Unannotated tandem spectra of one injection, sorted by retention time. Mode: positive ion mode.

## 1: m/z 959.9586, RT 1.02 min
959.965 100
242.994 4
739.171 4
932.426 4
947.318 4
657.968 4
842.145 4
197.977 3
791.562 3
328.905 3
910.355 3
384.192 3
257.976 3

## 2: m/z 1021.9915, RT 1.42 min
943.996 100
944.992 21
945.990 16
558.495 12
530.511 9
559.010 8
561.022 8
520.484 7
528.502 7
1020.007 7
519.498 7
537.514 6
463.482 6
906.660 6

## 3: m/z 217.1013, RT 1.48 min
146.007 100
137.002 78
97.994 65
176.007 34
107.000 31
147.004 23
116.005 23
137.999 22
134.955 17
138.999 17
177.010 14
107.022 11
217.103 11
178.947 11

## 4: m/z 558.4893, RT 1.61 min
528.494 100
519.488 50
537.490 24
528.991 16
537.990 16
530.484 15
519.989 14
407.977 13
312.973 13
529.561 12
507.491 11
174.021 10
136.970 10
440.928 10

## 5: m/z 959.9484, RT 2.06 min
886.647 100
957.988 96
564.229 85
394.918 83
279.119 80
754.770 80
758.344 80
740.049 78
857.647 78
821.736 70
804.684 69
357.871 59

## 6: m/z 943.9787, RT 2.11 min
943.988 100
586.971 6
820.811 5
451.488 5
237.076 4
844.167 4
869.135 4
798.705 4
940.965 4
605.767 4
733.221 4
711.423 4
871.607 4
342.912 4

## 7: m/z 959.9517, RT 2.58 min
957.991 100
451.485 51
326.843 50
783.337 43
218.134 41
471.857 38
752.131 37
786.727 37
812.470 37
318.092 36
446.009 35
586.759 35
788.760 34
845.284 34

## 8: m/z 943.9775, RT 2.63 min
943.989 100
854.845 6
774.767 5
470.816 4
830.452 4
509.858 4
871.613 4
813.536 4
708.486 4
305.169 4
759.385 4
896.623 4
737.317 4
806.672 4

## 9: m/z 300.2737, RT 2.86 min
300.275 100
257.244 22
140.140 14
240.206 10
208.052 9
149.873 9
261.102 8
271.027 8
105.067 8
138.061 8
171.123 8
145.119 8
215.056 8
247.033 8

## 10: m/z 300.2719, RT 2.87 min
140.142 100
257.249 81
240.989 58
223.091 44
235.165 43
239.237 40
162.972 39
229.071 38
209.150 34
258.082 33
222.007 30
171.134 28
263.740 28
165.155 26

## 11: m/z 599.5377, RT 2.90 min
528.496 100
519.491 42
519.994 38
529.494 29
528.995 26
348.280 25
366.113 23
581.710 23
486.322 23
313.372 22
351.105 22
498.008 21
520.977 21
524.525 21

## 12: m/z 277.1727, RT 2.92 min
275.123 100
275.165 81
267.907 58
177.073 57
190.080 55
162.973 53
180.958 49
242.131 49
229.082 48
119.049 46
164.070 45
253.096 45
136.062 44
199.134 43

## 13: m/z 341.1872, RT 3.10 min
339.177 100
177.012 12
297.059 12
221.163 11
282.100 11
276.165 11
318.019 11
229.069 11
135.043 10
146.940 10
164.923 10
275.125 10
284.092 10
267.110 10

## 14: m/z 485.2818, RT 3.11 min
470.286 100
412.288 64
413.266 58
466.322 49
483.227 43
395.263 42
337.247 36
414.262 32
234.087 31
264.188 29
430.293 29
475.153 28
163.065 27
422.136 27

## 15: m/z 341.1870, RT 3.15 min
339.178 100
321.164 7
244.895 3
185.065 3
165.091 3
220.082 3
307.125 3

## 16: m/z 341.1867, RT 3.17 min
339.178 100
263.125 12
323.183 10
265.137 8
321.165 6
324.182 5
216.085 4
277.146 4
338.301 4
213.156 4
171.111 4
268.038 4
219.179 4
285.092 4

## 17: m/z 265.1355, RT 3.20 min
263.125 100
221.121 9
262.153 9
193.116 8
203.111 8
177.128 7
251.165 7
261.130 7
189.087 6
223.945 6
219.112 6
227.146 6
245.032 6
183.995 6

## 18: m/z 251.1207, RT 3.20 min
251.123 100
249.143 16
153.065 13
133.124 13
179.083 12
136.053 11
145.100 10
156.075 10
128.060 10
240.740 10
198.136 10
233.089 10
94.897 9
182.105 9

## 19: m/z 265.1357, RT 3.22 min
263.125 100
193.118 10
175.109 10
225.111 6
223.950 6
219.073 5
250.092 5
107.084 5
141.092 5
145.100 5
172.052 5
202.089 5
206.964 5
218.088 5

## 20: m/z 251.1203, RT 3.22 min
251.124 100
249.105 13
151.060 7
216.194 7
203.052 7
163.050 6
221.122 6
207.110 6
182.094 6
139.074 6
84.899 6
200.877 6
205.016 6
190.130 6

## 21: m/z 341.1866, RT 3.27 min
339.177 100
240.231 42
339.214 28
183.100 22
240.991 22
332.078 21
215.063 19
170.183 19
261.106 18
274.116 18
301.103 18
241.229 18
326.895 18
177.047 17

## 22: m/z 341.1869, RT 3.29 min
339.179 100
240.230 26
261.107 21
255.092 19
283.085 18
291.108 17
297.943 16
339.119 14
300.793 13
301.096 12
273.102 12
162.972 10
196.867 10
294.029 10

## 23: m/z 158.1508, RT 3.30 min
158.154 100
102.092 13
116.005 10
136.997 8
97.994 8
145.967 8
101.004 7
112.033 6
121.104 6
140.000 6
116.973 6
140.995 6
146.006 6
106.989 5

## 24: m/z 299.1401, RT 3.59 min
223.132 100
236.978 50
297.136 50
180.175 47
297.164 38
296.987 36
179.961 35
219.100 34
139.050 31
297.124 31
121.102 30
180.984 30
233.151 30
220.159 29

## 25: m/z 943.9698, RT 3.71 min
355.204 100
402.864 84
761.239 70
356.203 69
367.224 69
647.084 69
307.114 67
867.118 67
257.153 66
319.160 64
616.869 64
478.296 61
814.325 61
538.714 59

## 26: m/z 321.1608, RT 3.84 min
162.974 100
240.987 56
180.981 25
319.181 18
275.206 17
242.980 15
245.075 14
319.221 14
164.972 12
195.095 11
301.221 11
143.087 11
161.115 11
189.089 10

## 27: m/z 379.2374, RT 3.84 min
379.243 100
377.228 60
333.200 8
358.328 8
257.977 7
141.094 7
151.072 7
233.135 7
285.132 7
135.120 7
197.082 7
377.195 7
259.857 7
214.920 6

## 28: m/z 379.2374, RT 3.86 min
377.229 100
377.179 9
263.006 8
236.145 7
263.236 7
246.031 7
376.216 7
197.107 6
377.033 6
219.141 6
144.079 6
370.192 6
297.087 6
205.167 6

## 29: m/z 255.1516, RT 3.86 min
179.965 100
207.174 83
105.070 69
178.948 69
147.111 61
189.162 56
209.119 50
213.127 49
75.016 45
135.958 45
235.078 44
101.946 42
135.982 42
162.132 42

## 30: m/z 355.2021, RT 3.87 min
355.207 100
353.193 37
169.124 20
217.140 15
279.160 13
197.086 12
279.210 11
209.093 10
139.114 10
121.104 10
240.994 9
257.182 9
298.133 9
225.064 9

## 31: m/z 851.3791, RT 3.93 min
437.191 100
438.198 29
807.995 16
809.010 12
621.769 10
303.130 9
370.373 9
439.262 9
338.071 8
260.129 8
441.263 8
810.032 7
378.238 7
849.454 7

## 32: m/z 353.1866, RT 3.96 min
140.999 100
277.177 81
194.929 76
199.135 76
291.189 73
222.921 59
192.928 58
211.134 56
143.019 54
142.005 53
337.236 49
273.183 46
351.179 46
275.122 40

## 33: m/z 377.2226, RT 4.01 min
375.212 100
276.202 19
323.704 16
254.047 15
242.937 15
333.148 15
315.053 14
158.944 14
337.770 14
282.029 13
357.273 13
265.231 13
346.943 13
251.106 13

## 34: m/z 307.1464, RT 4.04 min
305.154 100
248.972 82
305.095 48
76.929 39
288.205 39
153.101 36
225.057 36
248.906 34
261.185 34
287.911 34
226.914 33
136.976 32
164.989 32
191.022 32

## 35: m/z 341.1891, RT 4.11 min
339.175 100
339.260 66
182.825 52
147.998 46
219.143 45
300.981 44
263.124 43
195.116 41
133.071 40
193.120 40
169.122 39
284.064 39
162.973 38
197.128 38

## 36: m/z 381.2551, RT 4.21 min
381.259 100
379.244 55
123.124 9
322.143 8
263.143 8
335.209 8
249.785 8
121.108 7
145.030 7
319.189 7
341.237 7
193.048 7
215.163 7
302.183 7

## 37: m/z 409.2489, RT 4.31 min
407.242 100
391.243 87
392.248 64
249.144 38
407.197 37
243.107 26
223.141 26
316.115 26
300.098 24
373.192 24
201.155 23
207.058 23
376.226 23
293.134 23

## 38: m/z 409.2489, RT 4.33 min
409.254 100
391.243 19
407.238 14
324.828 6
332.149 5
292.922 4
389.223 4
333.165 4
391.326 4
392.248 4
155.940 4
299.126 4
325.129 4
333.209 4

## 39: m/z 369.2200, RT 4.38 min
369.222 100
293.210 10
270.175 9
239.174 9
202.005 9
321.072 9
303.230 9
336.040 9
269.181 8
163.110 8
126.103 8
220.145 7
241.174 7
367.203 7

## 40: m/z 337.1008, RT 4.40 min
337.104 100
269.172 18
335.255 9
317.219 8
131.087 8
167.019 6
258.274 6
121.068 5
135.116 5
313.223 5
166.094 5
179.973 5
259.277 5
175.118 5

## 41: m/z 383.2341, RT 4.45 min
383.239 100
307.184 13
307.150 12
381.261 10
342.209 8
303.139 8
204.986 6
381.185 6
287.074 6
345.201 6
154.943 6
365.253 5
171.087 5
188.074 5

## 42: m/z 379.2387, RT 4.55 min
377.230 100
279.158 9
377.182 9
293.073 8
235.095 8
331.215 8
215.167 7
133.089 7
134.985 7
294.854 7
365.135 7
339.879 7
249.149 7
256.896 7

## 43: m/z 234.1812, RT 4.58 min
234.184 100
105.033 30
204.087 9
171.050 9
107.969 8
133.061 8
147.101 8
161.129 8
178.123 8
122.058 7
218.163 7
170.954 7
174.955 6
219.214 6

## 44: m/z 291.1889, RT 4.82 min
249.184 100
252.913 17
160.133 14
273.220 14
152.963 12
250.186 12
289.214 11
249.843 10
279.179 10
198.946 9
203.102 9
144.105 9
151.074 9
136.981 9

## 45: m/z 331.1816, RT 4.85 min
329.210 100
251.176 76
329.171 58
113.023 49
123.045 48
206.088 48
240.067 48
275.121 46
312.029 46
157.103 44
284.139 44
269.023 43
285.180 43
313.200 43

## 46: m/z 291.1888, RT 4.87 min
249.185 100
233.153 28
160.132 21
203.102 17
259.173 15
250.183 15
201.128 15
202.111 14
111.068 13
182.041 12
158.119 12
289.129 12
231.167 12
187.150 11

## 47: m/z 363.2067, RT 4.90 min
361.198 100
361.241 64
286.307 45
315.946 37
177.086 35
210.093 35
343.017 33
360.232 33
293.149 32
354.189 32
200.885 29
307.071 29
240.080 28
225.129 27

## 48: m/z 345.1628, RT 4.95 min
251.161 100
252.163 14
343.225 12
243.981 10
257.194 9
307.223 9
341.140 9
224.127 9
269.213 9
139.114 8
225.153 8
293.208 8
279.194 8
291.044 8

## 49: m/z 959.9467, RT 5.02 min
957.991 100
900.373 89
820.719 83
941.031 80
832.229 77
867.369 77
912.127 77
739.911 70
772.346 70
886.900 70
429.194 69
803.880 69
687.289 66
911.568 66

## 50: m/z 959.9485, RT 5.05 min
959.960 100
833.291 10
389.139 9
443.518 9
607.085 9
870.736 8
909.406 8
957.989 8
799.310 8
584.748 7
286.047 6
821.864 6
391.242 6
804.805 6

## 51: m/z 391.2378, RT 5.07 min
391.243 100
149.023 10
331.180 8
140.999 7
235.208 7
307.158 7
377.231 7
212.998 6
282.100 6
135.048 6
389.181 6
137.062 5
173.094 5
346.160 5

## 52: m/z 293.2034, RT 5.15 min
293.208 100
291.195 22
275.200 9
160.134 6
179.957 6
197.020 5
137.097 5
291.158 4
232.060 4
131.095 4
181.096 4
220.102 4
206.932 4
227.112 3

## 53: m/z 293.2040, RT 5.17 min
291.195 100
160.132 54
275.198 51
290.158 45
145.102 42
249.187 35
264.088 28
233.153 27
267.195 26
173.037 25
95.087 24
105.071 24
188.858 23
248.132 23

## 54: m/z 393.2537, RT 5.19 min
391.245 100
293.207 12
271.129 9
196.230 8
343.230 8
273.148 8
293.176 8
201.882 8
317.167 8
299.671 7
345.198 7
167.031 7
233.162 7
332.164 7

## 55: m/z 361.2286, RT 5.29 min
359.218 100
275.161 53
226.954 37
322.184 37
300.141 35
189.126 33
214.118 32
325.227 32
225.009 30
308.100 29
103.054 28
116.053 27
172.080 27
243.139 27

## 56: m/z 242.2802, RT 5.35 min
213.113 100
162.970 96
158.115 72
178.084 69
237.028 69
149.134 64
179.088 61
178.960 60
134.053 58
164.057 56
153.086 46
198.046 44
212.116 43
134.976 42

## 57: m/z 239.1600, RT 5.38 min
180.987 100
193.123 87
158.082 70
131.081 62
149.094 62
189.794 62
188.090 61
159.067 58
237.147 56
136.934 52
167.041 52
170.013 52
197.020 52
221.154 51

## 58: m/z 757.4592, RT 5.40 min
441.151 100
563.431 51
315.179 49
345.900 48
311.768 47
621.071 47
709.165 45
345.190 44
453.288 44
226.947 41
442.068 40
712.890 40
197.090 38
338.999 38

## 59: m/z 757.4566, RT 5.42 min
441.150 100
393.254 90
144.093 73
336.038 70
701.903 70
173.065 65
640.265 65
645.831 62
485.169 61
713.914 61
259.173 60
503.132 60
226.953 58
600.251 58

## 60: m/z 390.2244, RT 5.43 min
388.235 100
317.114 98
143.051 97
181.051 97
244.226 97
310.217 93
267.237 90
310.946 88
121.029 84
232.925 81
271.158 81
256.913 79
387.718 79
242.980 77

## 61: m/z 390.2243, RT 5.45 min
255.199 100
336.892 100
131.925 89
368.168 89
288.140 88
365.158 86
211.068 84
221.101 81
148.017 79
371.290 75
249.924 74
363.236 74
293.154 72
356.385 72

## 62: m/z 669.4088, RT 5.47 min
669.416 100
393.260 5
606.057 4
368.221 3
609.648 3
387.859 3
299.195 3
236.966 3
289.168 3
547.513 3
586.523 3
377.242 3
594.818 3
398.918 3

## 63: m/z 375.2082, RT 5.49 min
375.214 100
373.198 6
373.092 5
329.175 2
254.110 2
293.209 2
180.227 2
339.223 2
313.221 2
99.047 2
340.279 2
101.005 2
296.938 2
295.179 2

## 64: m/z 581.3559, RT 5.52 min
505.147 100
253.071 92
169.013 91
536.114 91
241.070 87
214.117 83
213.943 79
313.221 79
392.864 79
532.145 77
447.132 75
267.129 74
315.691 74
364.907 74

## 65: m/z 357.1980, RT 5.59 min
357.203 100
281.212 16
229.095 11
355.195 11
218.113 10
220.929 10
269.976 8
152.948 8
273.181 7
275.159 7
305.212 7
202.985 7
302.166 7
99.041 7

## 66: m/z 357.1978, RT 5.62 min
357.202 100
220.931 15
191.062 12
280.201 12
279.192 12
288.927 12
348.788 11
281.213 10
147.089 10
187.996 8
277.172 8
247.135 8
279.221 7
232.035 7

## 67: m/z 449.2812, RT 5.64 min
449.286 100
156.074 3
301.198 3
370.879 3
447.272 3
198.118 2
295.150 2
369.153 2
243.125 2
369.210 2
373.416 2
265.927 2
227.186 2
279.175 2

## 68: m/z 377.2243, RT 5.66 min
375.214 100
212.171 14
355.052 14
249.248 13
279.194 12
101.003 12
232.939 12
137.032 12
211.172 12
238.149 12
306.676 11
135.059 11
245.227 11
309.211 11

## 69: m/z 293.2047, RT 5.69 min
293.208 100
291.193 30
160.130 7
291.159 7
175.066 5
231.054 5
276.211 4
191.104 4
291.228 4
221.180 4
140.109 4
147.113 4
152.938 4
224.156 4

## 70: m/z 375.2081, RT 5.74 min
277.142 100
373.200 90
227.814 54
335.156 50
141.167 49
331.195 48
203.051 47
247.061 46
264.155 46
294.225 46
355.709 43
343.189 42
167.045 41
342.224 40

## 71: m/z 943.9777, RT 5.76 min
375.100 100
873.041 96
789.253 91
897.525 91
269.111 89
543.906 89
734.015 87
657.117 83
106.950 81
331.186 80
812.227 80
871.944 80
897.644 78
362.247 72

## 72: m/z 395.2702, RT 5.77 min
393.260 100
361.238 15
315.173 12
286.313 9
393.168 9
333.173 8
290.083 8
393.089 7
340.044 7
313.164 7
160.993 7
280.881 7
299.117 7
349.179 7

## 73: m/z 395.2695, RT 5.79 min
361.237 100
393.261 98
320.208 39
340.661 39
362.242 38
227.115 37
318.025 36
376.250 35
275.887 34
244.721 33
107.086 31
257.104 31
366.060 31
327.193 31

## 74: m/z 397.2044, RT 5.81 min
395.275 100
361.233 88
249.146 17
362.239 16
349.202 8
351.922 8
299.165 7
177.163 7
283.210 7
291.165 7
343.064 7
199.067 7
317.146 7
279.167 7

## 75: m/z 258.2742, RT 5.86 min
256.297 100
239.132 18
179.964 16
256.126 11
199.143 11
147.113 11
105.068 10
142.096 10
119.894 10
153.069 10
192.972 10
210.095 10
125.129 9
188.992 9

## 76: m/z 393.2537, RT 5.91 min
393.259 100
391.244 18
149.024 5
361.229 4
375.182 3
319.162 3
257.184 3
251.174 3
373.238 3
350.014 3
318.214 3
375.224 3
235.157 3
276.209 3

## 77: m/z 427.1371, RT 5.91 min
347.218 100
427.143 38
235.128 26
348.223 14
361.230 7
146.070 7
208.219 7
330.211 5
425.211 5
299.114 5
276.132 5
188.110 5
147.113 5
233.174 5

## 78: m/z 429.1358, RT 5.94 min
347.218 100
348.221 34
429.142 33
427.147 19
235.130 14
349.233 13
329.209 6
350.234 5
345.197 4
249.145 4
226.956 4
425.413 3
208.021 3
348.853 3

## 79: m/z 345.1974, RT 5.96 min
343.219 100
343.181 55
163.072 43
315.122 39
343.130 30
253.058 30
278.900 28
295.706 28
133.084 27
165.107 27
258.939 24
303.171 24
328.775 24
139.068 24

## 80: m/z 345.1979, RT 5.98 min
345.202 100
343.216 13
163.986 5
326.046 5
187.106 5
165.941 5
343.123 5
267.165 5
248.985 5
325.223 5
343.318 5
339.128 4
266.109 4
276.200 4

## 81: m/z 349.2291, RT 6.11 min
349.234 100
347.218 15
347.165 5
241.088 4
325.015 3
168.047 3
285.226 3
203.178 3
321.159 3
157.020 3
260.169 3
269.160 3
303.229 3
237.110 3

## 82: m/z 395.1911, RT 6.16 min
395.194 100
359.218 82
393.261 22
360.222 12
393.218 8
361.235 8
357.140 7
263.162 7
295.166 6
357.223 4
360.023 4
362.238 4
267.159 4
169.052 4

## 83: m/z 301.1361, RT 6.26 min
147.120 100
299.305 64
233.161 50
193.196 40
257.089 38
173.091 37
91.050 34
225.235 34
239.133 33
299.085 33
119.084 31
200.208 31
95.087 29
161.128 29

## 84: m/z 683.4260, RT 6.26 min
361.237 100
683.432 98
362.237 14
441.118 8
500.091 8
349.194 8
490.962 8
203.079 7
346.211 7
377.129 7
345.205 7
200.135 6
391.189 6
448.117 6

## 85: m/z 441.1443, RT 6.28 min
359.218 100
361.233 43
441.147 34
439.144 32
360.221 20
263.162 16
362.236 13
319.226 8
249.144 6
393.156 5
371.161 4
280.154 3
335.727 3
438.668 3

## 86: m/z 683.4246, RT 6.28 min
683.433 100
361.236 21
492.215 6
598.331 5
263.129 4
297.133 4
301.133 4
293.168 4
303.236 4
638.086 4
234.071 4
500.857 4
226.953 4
261.996 4

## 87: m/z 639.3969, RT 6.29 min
639.405 100
361.234 26
362.233 10
255.193 7
541.258 7
409.125 7
142.050 7
197.025 7
263.089 7
271.150 7
359.176 7
370.837 6
489.451 6
573.073 6

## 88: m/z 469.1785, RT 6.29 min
383.110 100
384.115 48
235.096 39
149.021 39
199.074 34
217.092 29
297.035 25
109.063 18
239.090 18
174.038 17
309.191 17
466.536 17
467.307 17
131.083 16

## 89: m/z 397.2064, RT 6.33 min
397.210 100
361.234 75
362.237 32
395.276 17
363.242 16
249.144 15
279.165 11
359.215 10
301.139 9
288.140 8
274.227 8
149.025 8
303.237 8
177.133 7

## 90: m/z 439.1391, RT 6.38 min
359.219 100
439.144 49
360.222 18
361.234 12
341.208 4
319.223 4
420.137 3
261.141 3
415.931 3
215.111 3
303.094 3
321.237 3

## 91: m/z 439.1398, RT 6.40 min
359.219 100
439.146 41
360.221 14
361.233 6
437.226 3

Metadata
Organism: Cyanobacteria
Instrument: maXis
Preparation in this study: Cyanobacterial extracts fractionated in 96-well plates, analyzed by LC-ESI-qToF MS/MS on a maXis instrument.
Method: LC-ESI-qToF MS/MS, maXis
Study: Cyanobacteria
